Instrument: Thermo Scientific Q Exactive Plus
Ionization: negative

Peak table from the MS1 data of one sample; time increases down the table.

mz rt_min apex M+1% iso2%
371.2439 11.59 1.6e5 22 -
503.1196 11.59 3.0e5 27 -
495.3328 11.59 3.0e5 28 -
287.2229 11.59 1.4e5 18 -
621.2724 11.59 8.3e4 37 -
366.1744 11.60 4.1e5 21 -
511.2736 11.60 2.3e5 25 -
520.3278 11.60 8.8e4 - -
229.1445 11.62 1.0e6 12 -
465.3221 11.62 2.4e5 29 -
479.3013 11.62 1.7e5 32 -
549.1251 11.62 1.3e5 - -
593.1508 11.62 1.2e5 27 -
301.1558 11.62 3.7e5 18 -
497.3484 11.62 3.2e5 31 -
335.2228 11.62 1.3e5 - -
381.2285 11.62 8.2e4 - -
687.0987 11.64 8.9e5 - -
577.1925 11.64 3.6e5 34 -
411.0334 11.64 3.0e5 - -
328.0212 11.64 2.5e5 - -
428.0620 11.64 1.4e5 - -
442.9708 11.64 1.1e5 - -
355.1673 11.64 8.8e4 - -
493.2241 11.64 8.3e4 - -
475.2676 11.65 9.2e5 30 -
427.2159 11.65 7.2e5 19 -
492.2965 11.65 5.5e5 26 -
470.2755 11.65 5.4e5 27 -
515.3041 11.65 3.3e5 27 9
357.0979 11.65 2.7e5 - -
443.2565 11.65 2.7e5 - -
553.2107 11.65 1.9e5 - -
497.2943 11.65 1.7e5 29 -
507.2054 11.65 1.1e5 - -
571.2947 11.65 9.8e4 33 -
545.2787 11.65 9.6e4 - -
445.2539 11.65 9.2e4 - -
555.2111 11.65 9.1e4 - -
513.2893 11.66 8.3e5 25 5
